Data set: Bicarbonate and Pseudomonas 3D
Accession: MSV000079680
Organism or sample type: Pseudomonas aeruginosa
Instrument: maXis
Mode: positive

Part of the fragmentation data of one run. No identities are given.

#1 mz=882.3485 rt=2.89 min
262.118,30
328.117,23
415.149,36
585.226,18
586.220,22
589.220,20
590.238,19
621.236,100
622.232,22
676.252,18
763.289,16
846.335,17
879.713,15
882.345,74

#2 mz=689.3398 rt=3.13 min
143.082,40
154.106,39
242.109,43
286.142,68
359.186,49
414.216,39
456.204,67
457.213,72
459.719,45
474.219,100
475.269,55
478.252,57
630.304,47
674.336,77

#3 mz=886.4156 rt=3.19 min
302.097,11
307.096,12
340.190,12
415.183,13
455.205,14
472.241,25
473.240,12
512.224,15
625.322,22
626.269,13
754.370,13
773.323,13
869.382,11
886.412,100

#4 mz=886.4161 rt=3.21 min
136.061,11
212.148,9
274.093,9
294.183,10
466.237,10
472.241,61
550.261,11
584.280,11
625.322,19
754.361,25
755.361,16
756.353,12
870.382,9
886.414,100

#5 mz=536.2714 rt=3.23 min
120.080,23
138.070,14
157.097,69
185.092,100
219.148,34
232.127,15
247.139,14
253.121,16
266.148,16
284.158,48
314.053,14
382.159,15
431.225,22
536.273,15

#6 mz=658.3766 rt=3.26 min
86.096,17
217.118,65
242.148,100
243.151,14
298.142,16
298.181,14
311.173,56
312.178,23
329.181,23
330.201,17
396.251,24
424.256,35
425.253,16
430.247,14

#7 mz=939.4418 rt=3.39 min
185.166,11
213.159,11
465.195,33
576.298,10
580.224,13
581.226,10
615.316,9
709.266,15
720.350,24
727.292,17
728.304,9
903.407,9
922.426,10
939.444,100

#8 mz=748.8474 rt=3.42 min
133.061,22
147.077,37
244.093,35
261.118,40
362.166,26
380.147,22
547.195,24
564.227,100
565.224,28
607.270,53
608.274,28
688.333,26
706.340,78
708.329,28

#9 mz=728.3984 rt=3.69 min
86.095,8
167.118,10
175.111,9
211.146,9
274.141,21
275.125,10
329.991,9
371.195,100
372.244,9
386.130,8
505.190,8
555.206,11
581.312,8
728.400,43

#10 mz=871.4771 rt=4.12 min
213.092,18
292.708,13
316.150,17
326.173,15
346.193,18
372.203,12
401.235,13
443.251,100
444.249,16
591.152,14
736.386,16
748.337,11
754.400,31
871.477,47

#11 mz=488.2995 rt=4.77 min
147.109,11
159.091,10
207.117,13
229.114,11
237.170,10
246.115,13
281.082,10
295.195,13
300.168,13
303.969,10
309.067,10
413.261,11
470.292,14
488.304,100

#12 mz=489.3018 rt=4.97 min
113.073,38
117.073,36
139.101,36
243.143,33
259.118,33
271.051,39
295.209,34
299.026,33
323.058,39
336.155,33
413.270,82
470.242,37
470.284,52
489.300,100

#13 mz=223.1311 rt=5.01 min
93.072,13
96.086,8
119.087,7
125.038,8
128.046,11
129.046,7
135.044,11
152.057,9
153.041,21
170.066,11
178.045,9
179.061,100
207.060,12
221.192,10

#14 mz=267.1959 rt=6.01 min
105.073,10
132.971,11
159.069,61
163.115,10
166.063,10
168.080,26
172.077,28
184.076,100
185.086,25
185.128,10
186.092,17
199.099,16
213.004,11
220.186,12

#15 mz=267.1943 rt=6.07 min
145.053,6
146.063,7
150.080,7
156.084,7
159.046,5
159.068,12
168.081,9
183.062,6
184.076,100
185.084,31
196.073,9
198.093,11
199.097,9
247.124,6

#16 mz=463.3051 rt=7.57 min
92.064,11
105.073,11
120.080,8
121.064,8
121.097,14
125.000,9
156.069,8
178.016,11
179.105,10
200.117,9
264.154,9
310.908,8
315.672,8
463.299,100

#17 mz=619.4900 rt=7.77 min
95.089,5
209.134,5
276.194,6
282.146,6
313.118,5
319.222,10
319.272,5
321.241,100
322.246,34
323.182,7
347.256,6
363.314,7
369.142,5
396.298,5

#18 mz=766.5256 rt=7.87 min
184.073,100
185.078,33
277.212,23
350.272,20
393.292,18
467.371,27
507.410,40
508.411,32
589.481,36
623.514,26
627.533,67
628.534,28
629.544,19
766.526,20

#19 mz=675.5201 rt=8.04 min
184.076,20
281.249,20
319.224,14
321.239,100
322.249,28
322.294,13
333.229,13
347.256,14
374.309,12
377.269,44
377.336,13
378.272,23
379.298,13
388.248,19

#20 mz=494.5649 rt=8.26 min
114.054,8
140.072,12
147.080,9
149.032,8
156.079,8
205.156,7
213.070,8
259.157,8
263.111,9
449.339,8
458.317,11
492.304,9
492.550,8
494.566,100

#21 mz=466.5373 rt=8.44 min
114.094,15
121.061,13
124.078,11
139.991,11
140.071,20
141.087,11
142.085,12
165.068,12
182.052,12
220.183,13
230.042,12
287.126,11
464.398,12
466.536,100

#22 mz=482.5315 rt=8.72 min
118.090,24
140.113,17
170.117,17
183.169,19
184.071,17
197.116,17
201.043,16
226.254,17
230.251,28
282.317,22
366.282,16
464.517,18
480.547,30
482.529,100

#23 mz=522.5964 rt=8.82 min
87.042,8
130.051,10
136.072,9
166.091,8
184.073,10
214.121,8
253.103,9
308.341,9
333.190,8
353.289,8
416.436,8
429.465,8
476.328,9
522.598,100

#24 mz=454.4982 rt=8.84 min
85.028,26
101.075,15
131.120,14
135.125,19
155.114,14
197.152,14
198.231,22
217.157,13
224.176,14
254.280,21
335.305,14
337.686,14
383.224,14
454.498,100

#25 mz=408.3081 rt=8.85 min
79.055,29
86.098,27
105.069,26
109.099,40
111.080,28
124.998,100
149.131,24
164.109,31
182.085,48
184.074,89
264.270,91
265.276,34
277.219,27
312.293,24

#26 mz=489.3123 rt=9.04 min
111.118,8
118.086,15
124.089,8
132.101,8
149.129,13
175.099,8
212.107,8
217.116,10
237.163,8
308.260,8
347.328,8
443.357,11
487.493,8
489.310,100

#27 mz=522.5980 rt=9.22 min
95.060,4
118.086,5
124.091,4
165.122,5
184.128,5
233.146,4
257.174,5
273.261,4
319.262,5
363.302,5
491.377,4
520.381,6
520.582,5
522.598,100

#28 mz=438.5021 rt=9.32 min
81.070,6
86.096,6
98.101,6
100.082,6
107.085,12
119.080,6
159.118,5
163.026,6
187.145,5
211.124,6
254.296,5
319.160,5
436.386,5
438.504,100

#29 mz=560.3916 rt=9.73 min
133.066,14
151.076,20
152.076,16
179.070,32
197.080,41
200.094,10
222.092,12
239.094,27
391.207,11
448.274,11
451.223,15
503.343,15
558.373,29
560.392,100

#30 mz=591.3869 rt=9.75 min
86.104,10
121.096,14
184.072,15
198.106,9
255.077,11
286.311,12
367.139,12
436.301,11
479.269,27
480.254,10
549.445,10
588.438,9
589.438,10
591.387,100

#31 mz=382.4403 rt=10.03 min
83.088,17
86.102,18
93.074,16
109.100,16
119.084,13
126.078,12
127.077,13
128.081,17
140.104,13
141.096,14
177.113,13
189.089,12
189.160,12
382.439,100

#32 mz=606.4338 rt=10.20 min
123.115,24
143.084,19
184.072,26
192.160,18
276.161,55
304.153,47
322.165,100
323.171,47
331.179,18
425.392,24
434.291,31
546.433,19
603.400,18
606.429,21

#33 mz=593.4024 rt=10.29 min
135.084,16
146.103,18
211.055,20
213.079,27
254.291,19
268.297,28
443.346,17
531.389,19
533.384,33
534.388,23
590.557,29
591.392,26
591.569,20
593.400,100

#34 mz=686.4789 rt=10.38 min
205.085,26
233.082,22
251.091,90
252.096,22
260.159,17
269.104,100
302.255,17
308.150,28
311.115,21
325.165,56
326.169,17
628.452,26
631.405,16
683.421,26

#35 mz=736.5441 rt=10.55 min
101.069,14
133.088,14
142.028,15
184.073,100
185.078,23
208.120,17
273.204,18
310.306,16
313.272,17
561.340,15
575.497,18
599.499,20
607.386,20
663.444,14

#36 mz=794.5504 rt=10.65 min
120.966,14
125.080,16
130.069,15
132.102,36
184.072,21
185.071,18
365.150,15
495.263,29
551.330,52
607.393,71
608.390,28
663.458,100
664.451,56
665.468,45

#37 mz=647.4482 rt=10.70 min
105.071,11
145.041,11
145.062,10
228.242,11
265.270,11
292.231,10
301.202,10
321.195,11
349.224,13
364.166,11
425.437,10
535.327,13
627.483,11
647.454,100

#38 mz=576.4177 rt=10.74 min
112.113,14
167.182,13
193.154,17
247.209,16
254.285,18
307.116,17
363.174,100
364.172,18
419.233,19
475.299,31
517.501,14
527.454,17
536.574,22
537.576,31

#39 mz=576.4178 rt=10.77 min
86.096,14
97.105,15
223.136,15
239.235,15
257.275,14
307.111,17
363.172,100
363.229,14
364.177,23
419.234,45
420.246,23
475.293,34
476.303,16
536.575,60

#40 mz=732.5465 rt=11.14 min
97.101,12
131.091,14
132.105,11
167.811,11
184.073,100
184.102,11
217.080,11
242.111,15
297.098,18
354.159,12
561.332,18
622.362,11
730.513,13
732.555,12

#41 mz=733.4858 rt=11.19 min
181.042,14
184.075,100
185.084,17
189.084,13
207.103,20
278.787,14
279.085,26
367.177,14
447.286,15
591.527,13
673.471,31
698.376,12
731.536,13
733.488,66

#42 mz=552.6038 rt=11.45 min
254.284,34
269.304,20
270.316,38
282.315,28
283.315,23
284.286,21
335.174,19
364.332,20
464.524,27
492.545,18
521.574,19
534.559,58
550.626,100
552.597,20

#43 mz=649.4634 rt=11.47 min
123.089,18
124.090,19
172.119,19
177.054,18
213.077,27
331.316,17
332.163,20
335.366,18
477.307,17
535.321,21
537.342,18
589.441,29
647.443,40
649.467,100

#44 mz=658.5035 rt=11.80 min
124.093,11
179.073,18
207.067,33
225.077,100
226.081,9
227.092,8
243.086,14
273.222,10
355.215,13
490.333,11
549.343,12
655.509,8
656.498,11
658.505,54

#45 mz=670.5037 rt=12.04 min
84.081,7
181.066,9
227.216,7
267.147,7
276.121,8
332.280,7
345.213,8
391.235,8
446.249,11
558.369,10
572.727,8
667.421,10
668.401,8
670.504,100

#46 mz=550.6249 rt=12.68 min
98.074,15
113.056,12
118.084,12
184.236,13
254.287,19
282.319,17
283.320,13
311.371,13
431.007,18
464.523,17
492.546,17
508.546,100
509.556,35
510.557,15

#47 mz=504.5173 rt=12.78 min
97.104,15
109.103,21
125.071,14
133.111,16
137.099,15
149.124,17
167.118,15
219.069,18
256.267,57
282.306,14
284.301,28
352.349,18
502.839,16
504.517,100

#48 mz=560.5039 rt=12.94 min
109.076,5
144.114,6
165.112,5
190.176,5
258.317,5
260.157,5
264.274,6
275.286,6
345.092,5
385.334,6
408.387,6
503.467,5
557.447,10
560.500,100

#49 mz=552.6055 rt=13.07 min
95.084,14
101.073,15
133.090,15
149.131,17
226.253,15
254.289,16
266.290,13
271.317,13
282.312,19
283.330,14
317.252,14
520.585,18
550.624,100
552.603,13
